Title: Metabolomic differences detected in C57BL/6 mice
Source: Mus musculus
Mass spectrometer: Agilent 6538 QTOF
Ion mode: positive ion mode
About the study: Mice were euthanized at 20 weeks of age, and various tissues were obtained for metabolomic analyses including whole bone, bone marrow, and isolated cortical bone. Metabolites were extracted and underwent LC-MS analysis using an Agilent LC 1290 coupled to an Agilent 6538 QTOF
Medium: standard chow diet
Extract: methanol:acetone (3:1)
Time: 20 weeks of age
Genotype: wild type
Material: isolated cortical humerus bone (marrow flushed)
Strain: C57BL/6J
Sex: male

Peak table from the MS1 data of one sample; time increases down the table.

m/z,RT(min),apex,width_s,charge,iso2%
294.221,4.05,9.0e3,18,-,-
1213.695,4.05,3.9e3,7,1,-
323.033,4.05,2.9e3,15,-,-
413.205,4.05,2.8e3,12,-,-
694.430,4.05,2.6e3,12,2,-
266.193,4.05,2.2e3,15,-,-
553.881,4.07,7.1e3,25,-,-
114.062,4.07,7.0e3,16,-,-
539.900,4.07,4.7e3,23,-,-
495.231,4.07,3.9e3,10,-,-
426.064,4.07,3.6e3,10,-,-
686.899,4.07,3.5e3,22,-,-
1209.720,4.07,3.0e3,11,1,-
263.143,4.07,3.0e3,5,-,-
185.162,4.07,2.8e3,14,-,-
819.387,4.07,2.7e3,11,-,-
539.262,4.07,2.7e3,11,-,-
376.930,4.07,2.5e3,25,-,-
774.805,4.07,2.5e3,19,-,-
397.139,4.07,2.2e3,11,-,-
115.048,4.07,2.0e3,14,-,-
282.271,4.07,1.9e3,29,-,-
391.084,4.07,1.8e3,20,-,-
1217.793,4.07,1.4e3,7,-,-
604.959,4.09,9.1e3,10,-,-
276.082,4.09,7.8e3,15,-,-
833.002,4.09,7.8e3,7,-,-
876.968,4.09,7.7e3,7,-,-
114.065,4.09,7.7e3,15,-,-
791.907,4.09,7.6e3,8,-,-
545.019,4.09,7.6e3,8,-,-
952.879,4.09,7.6e3,10,1,63
854.987,4.09,7.5e3,8,-,-
473.942,4.09,6.9e3,5,-,-
670.041,4.09,6.5e3,5,-,-
767.927,4.09,6.4e3,8,-,-
582.982,4.09,6.4e3,8,-,-
757.966,4.09,6.3e3,7,-,-
588.985,4.09,6.2e3,7,-,-
620.931,4.09,6.2e3,8,-,-
817.030,4.09,6.1e3,7,-,-
892.941,4.09,5.8e3,8,1,46
700.869,4.09,5.7e3,23,-,-
692.021,4.09,5.5e3,5,-,-
567.004,4.09,5.2e3,8,-,-
686.006,4.09,5.2e3,5,-,-
513.893,4.09,5.1e3,8,-,-
244.089,4.09,5.0e3,10,-,-
251.032,4.09,4.8e3,5,-,-
292.054,4.09,4.8e3,11,-,-
870.959,4.09,4.7e3,8,-,-
847.867,4.09,4.6e3,10,-,-
994.863,4.09,4.6e3,10,-,-
1083.899,4.09,4.5e3,7,-,-
745.950,4.09,4.2e3,7,-,-
165.971,4.09,4.2e3,5,-,-
437.983,4.09,4.1e3,8,-,-
930.896,4.09,4.0e3,8,-,-
1010.840,4.09,3.9e3,10,1,91
860.994,4.09,3.9e3,7,-,-
459.964,4.09,3.9e3,7,-,-
128.014,4.09,3.8e3,8,-,-
1099.871,4.09,3.8e3,8,-,-
882.979,4.09,3.6e3,5,-,-
968.853,4.09,3.5e3,10,-,-
674.865,4.09,3.4e3,18,-,-
769.924,4.09,3.4e3,5,-,-
856.982,4.09,3.4e3,7,-,-
848.979,4.09,3.4e3,5,-,-
978.888,4.09,3.1e3,8,-,-
451.958,4.09,3.1e3,7,-,-
821.858,4.09,3.0e3,8,-,-
233.151,4.09,2.8e3,25,-,-
529.094,4.09,2.8e3,5,-,-
723.963,4.09,2.7e3,7,-,-
1061.918,4.09,2.6e3,8,-,-
475.935,4.09,2.6e3,5,-,-
1077.893,4.09,2.5e3,7,-,-
865.838,4.09,2.5e3,22,-,-
598.952,4.09,2.4e3,7,-,-
1026.810,4.09,2.4e3,10,-,-
555.232,4.09,2.3e3,8,-,-
1039.935,4.09,2.3e3,7,-,-
248.142,4.09,2.3e3,15,-,-
1028.812,4.09,2.3e3,12,-,-
872.958,4.09,2.3e3,7,-,-
1141.859,4.09,2.2e3,5,-,-
231.164,4.09,2.1e3,20,-,-
1045.942,4.09,2.1e3,5,-,-
629.811,4.09,2.0e3,20,-,-
1164.949,4.09,1.9e3,5,-,-
939.772,4.09,1.5e3,23,-,-
805.885,4.12,1.0e4,8,-,-
481.940,4.12,1.0e4,22,-,-
273.011,4.12,9.9e3,10,-,-
920.931,4.12,9.3e3,8,1,40
171.979,4.12,9.3e3,25,-,-
795.051,4.12,9.0e3,8,-,-
773.063,4.12,7.6e3,10,-,-
729.974,4.12,6.8e3,8,-,-
751.955,4.12,6.7e3,8,-,-
811.027,4.12,6.7e3,7,-,-
310.971,4.12,6.7e3,10,-,-
914.923,4.12,6.7e3,8,1,51
707.995,4.12,6.3e3,10,-,-
898.950,4.12,6.3e3,8,-,-
561.000,4.12,5.9e3,10,-,-
539.012,4.12,5.5e3,7,-,-
366.896,4.12,4.7e3,29,-,-
807.880,4.12,4.7e3,8,-,-
996.859,4.12,4.7e3,8,-,-
414.004,4.12,4.5e3,7,-,-
333.950,4.12,4.2e3,15,-,-
904.956,4.12,3.9e3,7,-,-
317.978,4.12,3.8e3,11,-,-
849.868,4.12,3.8e3,11,-,-
863.845,4.12,3.6e3,11,-,-
448.048,4.12,3.6e3,11,-,-
318.977,4.12,3.6e3,23,-,-
525.038,4.12,3.4e3,5,-,-
878.963,4.12,3.2e3,5,-,-
835.001,4.12,3.1e3,7,-,-
1067.927,4.12,3.1e3,7,-,-
932.893,4.12,3.1e3,8,-,-
900.950,4.12,2.8e3,7,-,-
908.915,4.12,2.7e3,8,-,-
753.950,4.12,2.6e3,7,-,-
1246.871,4.12,2.5e3,5,-,-
1115.847,4.12,2.5e3,7,-,-
1085.902,4.12,2.5e3,7,-,-
1017.952,4.12,2.4e3,7,-,-
709.986,4.12,2.4e3,7,-,-
606.954,4.12,2.2e3,8,-,-
970.849,4.12,2.2e3,5,-,-
1157.832,4.12,2.0e3,10,-,-
1117.841,4.12,2.0e3,7,-,-
863.414,4.12,1.9e3,8,-,-
576.033,4.12,1.7e3,20,-,-
998.855,4.12,1.7e3,7,-,-
879.818,4.12,1.5e3,22,-,-
1233.758,4.12,1.4e3,8,-,-
537.906,4.14,7.9e3,23,-,-
292.060,4.14,4.3e3,16,-,-
104.958,4.14,3.6e3,42,-,-
349.930,4.14,3.5e3,11,-,-
760.831,4.14,3.1e3,20,-,-
718.845,4.14,2.9e3,10,-,-
833.896,4.14,2.8e3,19,-,-
783.902,4.14,2.8e3,8,-,-
980.883,4.14,2.6e3,7,-,-
758.828,4.14,2.6e3,18,-,-
907.826,4.14,2.5e3,20,-,-
511.209,4.14,2.4e3,16,-,-
652.406,4.14,2.3e3,7,-,-
921.805,4.14,2.2e3,10,-,-
923.803,4.14,2.1e3,7,-,-
259.887,4.14,1.9e3,29,-,-
744.858,4.14,1.9e3,23,-,-
1052.821,4.14,1.7e3,5,-,-
881.819,4.14,1.5e3,22,-,-
501.972,4.14,1.5e3,11,-,-
392.909,4.16,4.7e3,27,-,-
702.868,4.16,3.5e3,10,-,-
741.322,4.16,3.4e3,10,-,-
521.935,4.16,3.3e3,23,-,-
422.854,4.16,3.2e3,23,-,-
314.039,4.16,3.2e3,15,-,-
298.064,4.16,2.9e3,14,-,-
611.839,4.16,2.8e3,26,-,-
905.829,4.16,2.4e3,12,-,-
470.028,4.16,2.1e3,12,-,-
160.000,4.16,2.0e3,11,-,-
680.415,4.16,1.9e3,12,-,-
406.881,4.19,8.0e3,27,-,-
339.003,4.19,4.9e3,18,-,-
408.882,4.19,4.7e3,26,-,-
555.871,4.19,4.5e3,18,-,-
354.977,4.19,2.8e3,19,-,-
1257.719,4.19,2.5e3,11,-,-
677.361,4.19,2.5e3,22,2,-
1253.744,4.19,1.8e3,11,1,-
1021.746,4.19,1.3e3,5,-,-
713.326,4.21,1.0e4,10,1,-
632.370,4.21,5.9e3,11,2,-
639.369,4.21,4.6e3,11,-,-
697.356,4.21,4.0e3,10,-,-
207.982,4.21,3.4e3,10,-,-
486.003,4.21,3.2e3,15,-,-
474.866,4.21,2.3e3,8,-,-
627.814,4.21,1.9e3,18,-,-
663.852,4.21,1.9e3,5,-,-
176.035,4.23,7.4e3,7,-,-
374.934,4.23,4.4e3,29,-,-
450.865,4.23,3.1e3,7,-,-
305.148,4.23,2.3e3,10,-,-
243.915,4.23,1.9e3,22,-,-
637.840,4.23,1.9e3,23,-,-
134.093,4.25,8.9e3,63,-,-
630.378,4.25,5.2e3,10,2,-
311.898,4.25,3.7e3,10,-,-
448.866,4.25,2.7e3,27,-,-
605.892,4.25,2.5e3,25,-,-
490.845,4.25,1.9e3,16,-,-
595.867,4.28,3.4e3,25,-,-
509.150,4.28,2.9e3,38,-,-
615.294,4.28,2.3e3,8,-,-
832.772,4.28,1.8e3,12,-,-
784.837,4.28,1.7e3,19,-,-
476.869,4.28,1.7e3,20,-,-
360.232,4.28,1.4e3,5,-,-
989.796,4.28,1.3e3,14,-,-
390.906,4.30,9.3e3,16,-,-
288.174,4.30,6.3e3,12,-,-
170.986,4.30,5.5e3,25,-,-
413.063,4.30,4.6e3,26,-,-
684.904,4.30,4.1e3,11,-,-
571.851,4.30,2.4e3,23,-,-
597.855,4.30,1.8e3,15,-,-
305.154,4.30,1.8e3,31,-,-
776.800,4.30,1.6e3,7,-,-
106.955,4.30,1.4e3,11,-,-
975.818,4.30,1.4e3,5,-,-
435.984,4.32,6.9e3,10,-,-
202.932,4.32,4.1e3,35,-,-
555.880,4.32,3.7e3,14,-,-
429.041,4.32,3.7e3,25,-,-
569.848,4.32,3.1e3,11,-,-
473.942,4.32,2.9e3,8,-,-
876.968,4.32,2.8e3,7,-,-
831.899,4.32,2.4e3,11,-,-
621.867,4.32,2.4e3,27,-,-
742.856,4.32,2.4e3,20,-,-
623.864,4.32,2.2e3,18,-,-
922.807,4.32,1.8e3,19,-,-
560.061,4.32,1.7e3,16,-,-
594.865,4.32,1.7e3,8,-,-
705.831,4.32,1.7e3,12,-,-
1070.799,4.32,1.7e3,10,-,-
978.894,4.32,1.6e3,7,-,-
885.779,4.32,1.5e3,10,-,-
681.822,4.32,1.3e3,14,-,-
859.772,4.32,1.3e3,15,-,-
398.027,4.34,5.7e3,10,-,-
523.040,4.34,4.6e3,10,-,-
920.932,4.34,4.2e3,10,-,-
757.966,4.34,3.2e3,11,-,-
710.904,4.34,3.2e3,8,-,-
694.934,4.34,2.9e3,14,-,-
458.898,4.34,2.6e3,20,-,-
854.987,4.34,2.5e3,7,-,-
713.995,4.34,2.3e3,7,-,-
615.923,4.34,2.3e3,18,-,-
531.962,4.34,2.1e3,11,-,-
539.012,4.34,2.1e3,7,-,-
758.837,4.34,2.1e3,16,-,-
402.934,4.34,2.0e3,18,-,-
707.986,4.34,2.0e3,15,-,-
762.914,4.34,1.9e3,12,-,-
686.006,4.34,1.9e3,7,-,-
726.877,4.34,1.9e3,16,-,-
923.807,4.34,1.9e3,12,-,-
659.898,4.34,1.8e3,14,-,-
852.817,4.34,1.8e3,16,-,-
790.909,4.34,1.8e3,10,-,-
770.860,4.34,1.7e3,8,-,-
821.868,4.34,1.6e3,8,-,-
931.836,4.34,1.6e3,16,-,-
836.851,4.34,1.6e3,15,-,-
854.820,4.34,1.6e3,12,-,-
452.950,4.34,1.5e3,12,-,-
362.685,4.37,8.5e3,12,-,-
670.851,4.37,6.2e3,12,2,-
654.379,4.37,4.5e3,11,2,-
563.911,4.37,4.3e3,23,-,-
579.879,4.37,3.1e3,12,-,-
349.930,4.37,2.7e3,10,-,-
465.965,4.37,2.6e3,12,-,-
689.855,4.37,2.5e3,15,-,-
615.915,4.37,2.4e3,15,-,-
768.863,4.37,2.3e3,22,-,-
863.416,4.37,2.1e3,8,-,-
1068.799,4.37,2.1e3,7,-,-
683.903,4.37,2.0e3,18,-,-
889.855,4.37,1.9e3,25,-,-
486.026,4.37,1.9e3,12,-,-
565.903,4.37,1.8e3,10,-,-
127.020,4.37,1.7e3,7,-,-
868.807,4.37,1.7e3,10,-,-
607.888,4.37,1.5e3,19,-,-
933.826,4.37,1.5e3,7,-,-
909.788,4.37,1.5e3,20,-,-
679.826,4.37,1.5e3,15,-,-
867.820,4.37,1.4e3,14,-,-
895.808,4.37,1.4e3,15,-,-
670.356,4.39,1.0e4,12,2,-
662.366,4.39,9.8e3,11,2,-
370.175,4.39,9.3e3,11,2,-
416.910,4.39,7.1e3,20,-,-
384.967,4.39,5.1e3,23,-,-
547.930,4.39,4.1e3,23,-,-
785.344,4.39,3.4e3,8,-,-
555.232,4.39,2.5e3,14,-,-
500.874,4.39,2.2e3,22,-,-
752.890,4.39,2.2e3,12,-,-
217.103,4.39,2.0e3,18,-,-
910.785,4.39,1.7e3,19,1,78
313.898,4.39,1.7e3,14,-,-
193.120,4.39,1.7e3,10,-,-
843.797,4.39,1.6e3,15,-,-
731.836,4.39,1.5e3,14,-,-
121.086,4.41,9.7e3,46,-,-
111.088,4.41,7.1e3,48,-,-
176.159,4.41,6.5e3,10,-,-
631.890,4.41,3.4e3,26,-,-
699.875,4.41,3.1e3,25,-,-
285.894,4.41,2.9e3,16,-,-
418.908,4.41,2.6e3,10,-,-
378.160,4.41,2.4e3,10,-,-
594.874,4.41,2.1e3,10,-,-
678.837,4.41,2.0e3,10,-,-
778.885,4.41,1.9e3,11,-,-
140.124,4.41,1.7e3,8,-,-
691.848,4.41,1.6e3,15,-,-
596.869,4.41,1.3e3,20,-,-
846.875,4.41,1.3e3,8,-,-
327.877,4.44,4.3e3,23,-,-
311.904,4.44,3.8e3,14,-,-
484.899,4.44,3.4e3,23,-,-
468.928,4.44,3.2e3,23,-,-
620.870,4.44,2.9e3,10,-,-
422.861,4.44,2.7e3,7,-,-
432.889,4.44,2.7e3,20,-,-
526.880,4.44,2.6e3,20,-,-
610.842,4.44,2.3e3,22,-,-
757.841,4.44,1.9e3,12,-,-
715.855,4.44,1.9e3,10,-,-
699.378,4.44,1.7e3,14,-,-
925.769,4.44,1.5e3,12,-,-
916.734,4.44,1.4e3,8,-,-
917.735,4.44,1.3e3,11,-,-
983.730,4.44,1.3e3,14,-,-
757.353,4.46,7.9e3,8,1,-
305.957,4.46,5.5e3,25,-,-
253.945,4.46,3.6e3,25,-,-
636.847,4.46,2.5e3,23,-,-
741.378,4.46,1.9e3,5,-,-
746.814,4.46,1.7e3,7,-,-
857.781,4.46,1.6e3,7,-,-
660.380,4.48,9.9e3,11,2,-
311.898,4.48,3.4e3,12,-,-
116.102,4.48,3.4e3,7,-,-
552.883,4.48,2.7e3,14,-,-
746.444,4.48,2.6e3,8,2,-
568.861,4.48,2.5e3,16,-,-
599.821,4.48,2.1e3,15,-,-
1026.704,4.48,1.4e3,7,-,-
533.832,4.48,1.4e3,10,-,-
927.764,4.48,1.4e3,12,-,-
900.762,4.48,1.3e3,7,-,-
557.841,4.50,3.0e3,15,-,-
343.848,4.50,2.6e3,26,-,-
463.851,4.50,2.2e3,11,-,-
531.833,4.50,2.2e3,14,-,-
573.815,4.50,2.2e3,11,-,-
683.785,4.50,2.0e3,8,-,-
659.317,4.50,2.0e3,5,-,-
767.744,4.50,1.6e3,7,-,-
615.803,4.50,1.6e3,12,-,-
837.727,4.50,1.5e3,10,-,-
905.713,4.50,1.4e3,8,-,-
971.720,4.50,1.4e3,7,-,-
898.771,4.50,1.3e3,8,-,-
1009.728,4.50,1.3e3,14,-,-
269.917,4.53,5.7e3,15,-,-
473.874,4.53,3.1e3,11,-,-
405.892,4.53,3.0e3,14,-,-
250.862,4.53,2.4e3,14,-,-
158.092,4.53,2.3e3,26,-,-
139.910,4.53,2.1e3,22,-,-
389.916,4.53,2.1e3,14,-,-
525.891,4.53,2.0e3,8,-,-
625.820,4.53,2.0e3,7,-,-
819.756,4.53,1.9e3,7,-,-
667.810,4.53,1.8e3,10,-,-
515.866,4.53,1.6e3,12,-,-
919.698,4.53,1.5e3,7,-,-
877.711,4.53,1.4e3,10,-,-
915.744,4.53,1.4e3,15,-,-
893.701,4.53,1.3e3,7,-,-
955.736,4.53,1.3e3,8,-,-
264.839,4.55,6.3e3,12,-,-
248.866,4.55,4.7e3,14,-,-
489.852,4.55,3.8e3,8,-,-
168.151,4.55,3.8e3,14,-,-
541.866,4.55,3.2e3,14,-,-
226.948,4.55,3.1e3,12,-,-
339.900,4.55,2.7e3,15,-,-
345.844,4.55,2.5e3,10,-,-
421.867,4.55,2.5e3,16,-,-
903.718,4.55,2.0e3,5,-,-
